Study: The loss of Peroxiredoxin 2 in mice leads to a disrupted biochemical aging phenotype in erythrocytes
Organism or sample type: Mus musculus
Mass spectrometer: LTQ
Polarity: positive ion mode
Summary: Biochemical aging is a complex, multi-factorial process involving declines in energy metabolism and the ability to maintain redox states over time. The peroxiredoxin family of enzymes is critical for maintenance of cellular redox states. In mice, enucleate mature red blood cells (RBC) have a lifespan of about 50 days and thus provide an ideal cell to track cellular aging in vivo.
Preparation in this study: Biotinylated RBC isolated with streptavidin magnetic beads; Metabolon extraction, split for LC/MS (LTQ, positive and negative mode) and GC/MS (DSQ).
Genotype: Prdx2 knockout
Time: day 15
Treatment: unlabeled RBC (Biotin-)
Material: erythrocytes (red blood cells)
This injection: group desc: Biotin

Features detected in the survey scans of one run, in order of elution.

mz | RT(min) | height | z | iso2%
908.5 | 5.67 | 1.5e4 | - | -
260.2 | 5.67 | 1.3e4 | - | -
146.2 | 5.67 | 1.1e4 | - | -
622.0 | 5.67 | 1.1e4 | - | -
919.3 | 5.67 | 1.0e4 | - | -
492.1 | 5.68 | 4.6e4 | - | -
282.2 | 5.68 | 4.3e4 | - | -
450.0 | 5.68 | 3.9e4 | - | -
681.1 | 5.68 | 3.1e4 | - | -
280.2 | 5.68 | 2.2e4 | - | -
705.7 | 5.68 | 1.9e4 | 1 | -
499.5 | 5.68 | 1.6e4 | - | -
193.1 | 5.68 | 1.6e4 | - | -
339.1 | 5.68 | 1.5e4 | - | -
219.2 | 5.68 | 1.3e4 | - | -
580.0 | 5.68 | 1.1e4 | - | -
558.2 | 5.68 | 4.8e4 | - | -
367.3 | 5.68 | 4.3e4 | - | -
501.3 | 5.68 | 2.4e4 | - | -
406.9 | 5.68 | 2.3e4 | - | -
764.5 | 5.68 | 2.2e4 | - | -
459.3 | 5.68 | 2.2e4 | - | -
414.3 | 5.68 | 2.1e4 | - | -
437.0 | 5.68 | 1.7e4 | - | -
688.4 | 5.68 | 1.4e4 | - | -
681.9 | 5.69 | 6.4e4 | - | -
772.7 | 5.69 | 4.2e4 | - | -
804.4 | 5.69 | 2.9e4 | - | -
368.4 | 5.69 | 2.7e4 | - | -
423.3 | 5.69 | 2.1e4 | - | -
189.1 | 5.69 | 2.0e4 | - | -
647.4 | 5.69 | 1.9e4 | - | -
591.6 | 5.69 | 1.8e4 | - | -
580.4 | 5.69 | 1.7e4 | - | -
750.2 | 5.69 | 1.7e4 | - | -
676.6 | 5.69 | 1.5e4 | - | -
566.4 | 5.69 | 1.4e4 | - | -
674.5 | 5.69 | 1.3e4 | - | -
366.6 | 5.69 | 1.3e4 | - | -
684.4 | 5.69 | 1.2e4 | - | -
